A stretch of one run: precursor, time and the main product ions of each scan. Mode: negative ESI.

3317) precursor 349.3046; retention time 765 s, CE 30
69.4766[100%]
88.3767[38%]
96.9578[42%]
97.4375[61%]
100.7167[51%]
201.4140[47%]
221.2833[47%]
227.1020[49%]

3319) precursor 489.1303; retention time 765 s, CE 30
63.0355[7%]
96.8764[8%]
181.0340[8%]
203.8020[8%]
244.8299[10%]
343.0940[23%]
489.1300[100%]

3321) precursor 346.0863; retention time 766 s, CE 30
50.5500[28%]
69.2184[100%]
70.3975[41%]
97.4388[55%]
146.6910[33%]
331.4113[33%]

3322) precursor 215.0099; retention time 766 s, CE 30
144.0091[2%]
181.1752[2%]
215.0099[100%]

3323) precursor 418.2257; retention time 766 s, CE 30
96.1182[3%]
99.9254[3%]
116.9285[100%]
199.2153[3%]
380.9017[3%]

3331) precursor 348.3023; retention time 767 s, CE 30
67.8885[20%]
99.9637[18%]
129.9113[22%]
348.3018[100%]

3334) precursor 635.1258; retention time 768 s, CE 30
291.0444[9%]
307.0365[15%]
311.0500[25%]
315.0275[9%]
331.0546[10%]
335.0321[31%]
355.0391[41%]
375.0446[29%]
395.0515[29%]
415.0563[29%]
435.0671[23%]
455.0688[31%]
475.0771[30%]
495.0828[21%]
515.0891[17%]
535.0928[9%]
615.1152[11%]
635.1267[100%]

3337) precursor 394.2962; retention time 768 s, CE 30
100.0516[80%]
105.9679[76%]
106.1144[72%]
122.8780[72%]
339.0989[100%]

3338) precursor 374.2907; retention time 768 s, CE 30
102.0250[87%]
291.9036[100%]
346.0525[98%]

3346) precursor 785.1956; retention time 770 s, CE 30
121.0294[100%]
122.0328[3%]
165.0188[3%]
181.0662[2%]
191.0354[1%]
209.0455[57%]
210.0492[3%]
225.0561[2%]
313.0720[8%]
357.0620[2%]
401.0876[8%]
785.1955[13%]

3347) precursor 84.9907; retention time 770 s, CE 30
60.1863[80%]
62.8316[88%]
70.6201[100%]
76.8353[70%]
83.3017[74%]

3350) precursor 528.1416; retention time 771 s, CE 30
68.0602[6%]
68.0642[9%]
78.9591[4%]
84.0091[100%]
85.0124[2%]
268.3130[3%]
363.1005[4%]
395.1303[2%]
424.8341[3%]
472.7320[2%]

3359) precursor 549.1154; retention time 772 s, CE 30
102.1385[83%]
121.9048[93%]
157.0512[75%]
293.0742[84%]
549.1115[100%]

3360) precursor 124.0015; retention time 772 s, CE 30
51.3787[24%]
51.7919[21%]
54.3722[21%]
67.8427[80%]
67.8468[100%]
95.6270[20%]
97.4371[77%]

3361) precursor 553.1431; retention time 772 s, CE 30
50.9745[7%]
67.9921[43%]
67.9962[17%]
70.0010[8%]
228.2506[8%]
228.8090[8%]
269.0391[12%]
329.0587[14%]
367.0928[10%]
380.4033[10%]
387.1002[40%]
407.1104[14%]
493.1331[10%]
553.1432[100%]

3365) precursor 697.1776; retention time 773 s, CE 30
61.9882[100%]
122.8468[64%]
281.1056[78%]
293.2861[64%]
514.7942[60%]
539.0460[77%]

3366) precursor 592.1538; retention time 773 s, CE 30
61.9884[55%]
67.9125[13%]
67.9164[41%]
84.0090[100%]
90.9949[6%]
171.0068[8%]
387.1009[9%]
429.3376[8%]

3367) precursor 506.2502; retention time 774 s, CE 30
61.9882[12%]
67.9586[19%]
78.9588[5%]
140.0118[5%]
152.9962[2%]
196.0379[10%]
241.2172[100%]
242.2207[4%]
327.0440[3%]
347.0510[3%]
438.2626[48%]
439.2654[3%]
487.0989[3%]
506.2478[11%]

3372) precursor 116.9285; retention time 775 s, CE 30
54.2730[74%]
60.3016[87%]
60.6433[82%]
61.9149[100%]
64.3811[78%]
68.6191[73%]
71.3754[78%]

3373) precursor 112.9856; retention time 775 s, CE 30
59.2817[73%]
76.4616[76%]
82.5881[63%]
97.4399[100%]
110.7980[62%]

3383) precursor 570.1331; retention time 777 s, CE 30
61.9883[100%]
68.4438[5%]
92.7496[2%]
97.4396[4%]
100.6463[1%]
107.6106[1%]
183.3614[1%]
196.5385[2%]
265.3858[1%]
285.8646[2%]

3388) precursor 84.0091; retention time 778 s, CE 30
67.8401[93%]
80.6152[100%]

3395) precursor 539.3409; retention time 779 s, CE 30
59.9295[5%]
78.9589[2%]
90.9333[5%]
96.9599[5%]
152.9961[1%]
431.1736[1%]
465.2220[3%]
466.2172[1%]
493.2108[8%]
494.2169[1%]
539.3414[100%]

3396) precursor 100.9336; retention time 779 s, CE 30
51.0261[22%]
55.5340[18%]
75.7600[18%]
81.1074[19%]
94.9206[19%]
97.4410[100%]

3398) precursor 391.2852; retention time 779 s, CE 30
373.2758[1%]
391.2852[100%]

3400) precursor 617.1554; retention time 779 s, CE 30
68.0059[100%]
68.0100[47%]
78.9587[38%]
111.0815[30%]
171.0062[29%]
271.2110[45%]
301.1351[31%]
343.1731[19%]
371.0953[23%]
617.1536[87%]

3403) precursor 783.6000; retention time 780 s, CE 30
391.2852[100%]
392.2885[11%]
409.2957[4%]
783.6004[7%]

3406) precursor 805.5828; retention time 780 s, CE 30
67.9680[1%]
67.9721[1%]
391.2853[57%]
392.2889[8%]
395.2569[1%]
409.2954[4%]
413.2675[4%]
414.2687[1%]
457.2569[1%]
805.5829[100%]

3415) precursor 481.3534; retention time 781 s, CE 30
78.9588[4%]
84.1139[2%]
89.0244[4%]
96.9603[2%]
101.1136[2%]
103.1082[2%]
116.9285[3%]
120.0913[1%]
152.9959[11%]
196.1884[2%]
199.0007[2%]
223.0184[2%]
413.2669[3%]
437.0651[2%]
481.3539[100%]

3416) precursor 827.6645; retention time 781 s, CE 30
391.2850[100%]
392.2882[16%]
409.2955[9%]
410.2989[1%]
827.6642[3%]

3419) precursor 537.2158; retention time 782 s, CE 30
71.0929[2%]
78.9592[2%]
391.2839[10%]
432.7751[2%]
445.2033[28%]
446.2064[4%]
463.1645[1%]
463.2151[100%]
464.2169[13%]
477.1949[3%]
481.2245[2%]
491.2110[26%]
492.2174[3%]
493.2278[4%]
509.2209[6%]
537.2159[65%]

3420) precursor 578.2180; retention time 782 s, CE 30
61.9883[20%]
79.9572[16%]
84.9468[15%]
116.9283[24%]
239.2480[13%]
417.8409[14%]
426.0247[14%]
473.1967[16%]
490.2455[14%]
504.2177[25%]
507.2103[15%]
534.2318[31%]
578.2120[100%]

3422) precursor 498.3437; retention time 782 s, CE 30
61.9883[56%]
77.9545[2%]
96.9599[5%]
123.0447[2%]
291.2860[2%]
355.2647[5%]
395.2576[16%]
413.2668[100%]
414.2715[9%]
457.2573[19%]

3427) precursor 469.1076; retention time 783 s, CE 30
67.9294[100%]
111.9452[13%]
152.9357[14%]
232.2163[14%]
241.2173[42%]
412.2111[16%]

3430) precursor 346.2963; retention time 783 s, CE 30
63.7116[14%]
67.8804[100%]
97.4355[22%]
97.4421[39%]
99.7210[17%]
134.8732[18%]

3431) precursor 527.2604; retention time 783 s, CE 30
51.0323[4%]
65.0965[3%]
79.9572[12%]
84.0090[4%]
112.9856[24%]
149.0606[6%]
153.1046[3%]
218.1573[3%]
229.0173[11%]
277.2178[4%]
302.8208[3%]
368.1356[4%]
391.2859[48%]
392.2898[7%]
409.2952[5%]
459.2733[100%]
460.2771[10%]
481.1775[5%]

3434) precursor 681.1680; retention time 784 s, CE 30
54.0003[32%]
199.7661[34%]
360.6566[33%]
362.0384[33%]
478.5792[34%]
542.2908[35%]
658.6533[32%]
681.1665[100%]

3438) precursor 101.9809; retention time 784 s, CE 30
50.5043[80%]
57.4603[92%]
73.7403[77%]
81.6346[100%]
95.2023[90%]

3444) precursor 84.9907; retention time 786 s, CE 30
50.1433[94%]
74.9169[100%]

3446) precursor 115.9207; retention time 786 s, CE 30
68.1937[100%]
85.8993[16%]
97.4378[44%]
97.4435[26%]
111.1686[15%]

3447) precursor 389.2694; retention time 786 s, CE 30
389.1649[1%]
389.1862[1%]
389.2693[100%]
389.3747[1%]

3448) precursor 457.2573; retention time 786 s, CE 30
389.2696[90%]
390.2727[9%]
407.2803[10%]
411.2518[2%]
457.2568[100%]

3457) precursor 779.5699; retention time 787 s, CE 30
61.9883[12%]
64.9662[10%]
93.8892[12%]
389.2693[100%]
469.1094[12%]
531.0771[13%]
578.1320[12%]
583.7048[13%]
746.5969[15%]
772.8741[19%]

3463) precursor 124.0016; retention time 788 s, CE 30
67.8464[100%]
67.8503[35%]
70.6022[17%]
88.6727[15%]
97.4420[53%]

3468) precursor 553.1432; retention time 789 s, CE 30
67.9655[100%]
78.9592[18%]
202.2278[15%]
535.3999[38%]
553.1389[62%]

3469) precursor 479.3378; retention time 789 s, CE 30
67.9613[77%]
67.9655[24%]
78.9592[16%]
79.9574[11%]
96.9600[96%]
149.0613[23%]
238.8689[12%]
433.3320[95%]
434.3399[15%]
479.3326[100%]

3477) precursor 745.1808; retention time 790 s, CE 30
157.1335[19%]
224.0126[20%]
249.1872[21%]
539.1270[33%]
559.1318[37%]
745.1775[100%]

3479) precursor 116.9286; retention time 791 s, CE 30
58.9395[81%]
59.6517[100%]
64.3864[79%]
69.4980[77%]
81.4127[78%]
90.3985[85%]
91.2595[76%]
102.8514[87%]

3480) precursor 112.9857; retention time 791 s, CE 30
62.7823[78%]
72.0794[100%]
84.4161[97%]
102.9441[88%]

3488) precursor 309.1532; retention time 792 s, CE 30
148.0529[78%]
149.0557[2%]
165.0555[2%]
179.0174[9%]
180.0427[100%]
181.0462[3%]
197.0277[2%]
257.1547[1%]
291.1971[1%]
309.1527[23%]

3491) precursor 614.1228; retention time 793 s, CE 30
61.9883[100%]
78.0850[6%]
216.1439[7%]
539.1063[7%]
546.7986[8%]
558.6578[6%]

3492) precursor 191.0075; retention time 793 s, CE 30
56.9958[6%]
58.9589[4%]
61.9883[2%]
87.9252[7%]
102.9486[100%]
103.9201[3%]
123.9465[2%]
146.9384[29%]

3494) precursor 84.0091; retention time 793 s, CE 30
61.2093[86%]
69.6827[79%]
70.4915[100%]

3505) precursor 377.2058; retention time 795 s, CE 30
88.0403[34%]
124.0005[14%]
270.2074[28%]
295.0228[11%]
310.1990[86%]
336.0305[13%]
354.1896[100%]
355.1947[14%]

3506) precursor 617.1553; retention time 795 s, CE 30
67.8613[100%]
68.8335[11%]
73.1924[13%]
88.0404[22%]
97.4366[22%]
97.4431[27%]
184.4380[11%]
185.7345[12%]
226.7322[12%]
270.2067[15%]

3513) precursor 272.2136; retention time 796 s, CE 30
88.0403[100%]
89.0436[44%]
90.0445[41%]
185.1816[1%]
226.2179[3%]
227.2209[2%]
228.2238[10%]
272.2131[57%]

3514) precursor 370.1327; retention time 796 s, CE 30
72.9930[84%]
84.9387[4%]
99.9257[52%]
100.9044[5%]
100.9257[3%]
100.9334[3%]
115.9206[13%]
116.9284[69%]
117.9286[3%]
128.9283[4%]
143.9462[1%]
156.9233[32%]
157.9551[2%]
315.0911[3%]
326.1131[4%]
328.1232[2%]
340.1226[6%]
370.1330[100%]

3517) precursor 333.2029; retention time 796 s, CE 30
61.9883[100%]
90.9915[1%]
123.8465[1%]
222.8726[2%]

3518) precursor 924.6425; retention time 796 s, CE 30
88.0403[86%]
116.9042[3%]
209.8879[3%]
226.2188[5%]
270.1837[2%]
270.2072[100%]
271.2101[8%]
397.1352[3%]
653.3741[4%]
773.0184[3%]

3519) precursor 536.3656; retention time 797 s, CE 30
78.9588[7%]
96.9601[25%]
213.1122[4%]
250.9190[4%]
265.1474[100%]
266.1517[6%]

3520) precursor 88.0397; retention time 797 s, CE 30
52.1352[1%]
61.2406[1%]
63.5389[1%]
70.6203[2%]
70.6240[1%]
88.0403[100%]

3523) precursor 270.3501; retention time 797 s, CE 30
88.0404[100%]
89.0436[1%]
183.1754[1%]
226.2177[8%]

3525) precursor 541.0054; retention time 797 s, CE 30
88.0403[100%]
183.1748[1%]
226.2177[10%]
270.2073[88%]
271.2109[2%]

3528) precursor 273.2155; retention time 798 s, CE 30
70.0724[1%]
88.0404[100%]
89.0436[54%]
90.0445[87%]
91.0478[23%]
184.1794[1%]
185.1820[1%]
186.1843[1%]
227.2212[8%]
228.2242[2%]
229.2266[9%]
271.2105[1%]
273.2160[94%]

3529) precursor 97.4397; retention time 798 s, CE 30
50.4340[16%]
58.7447[17%]
65.1600[15%]
65.4965[14%]
67.8554[28%]
67.8596[100%]
78.9590[15%]
81.0085[15%]
97.4391[73%]

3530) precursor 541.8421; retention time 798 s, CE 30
88.0403[82%]
89.0436[2%]
226.2177[7%]
270.2072[100%]
271.2106[11%]

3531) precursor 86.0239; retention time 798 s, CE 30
51.3928[26%]
68.5808[100%]

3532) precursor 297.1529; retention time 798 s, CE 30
183.0120[13%]
297.1529[100%]

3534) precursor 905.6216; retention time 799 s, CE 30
88.0404[13%]
120.8508[3%]
126.8546[3%]
140.0120[4%]
159.8698[3%]
196.0382[10%]
226.2175[4%]
255.2328[100%]
256.2371[14%]
270.2071[17%]
389.8868[3%]
452.2781[67%]
453.2818[13%]
772.9435[5%]

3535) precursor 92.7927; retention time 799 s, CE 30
62.2531[11%]
67.8595[100%]
67.8625[23%]
69.1411[11%]
69.4687[11%]
70.5643[11%]
75.2739[11%]
75.9909[10%]
85.2580[11%]

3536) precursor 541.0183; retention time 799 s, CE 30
88.0404[86%]
226.2177[8%]
270.2073[100%]
271.2105[2%]

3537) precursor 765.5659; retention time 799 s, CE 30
88.0404[100%]
89.0439[1%]
226.2177[9%]
255.2331[9%]
270.1839[1%]
270.2074[96%]
271.2107[7%]
480.3095[9%]
481.3116[1%]
765.5617[8%]

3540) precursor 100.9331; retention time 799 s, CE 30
53.1816[47%]
67.4727[54%]
68.7362[94%]
68.7401[100%]
68.7817[46%]
80.3158[46%]
94.2197[42%]
97.4369[48%]
97.4418[66%]

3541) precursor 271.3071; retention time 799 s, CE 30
88.0404[100%]
89.0436[26%]
90.0445[1%]
184.1788[1%]
227.2211[9%]

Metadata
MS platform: Thermo Scientific Q Exactive Plus
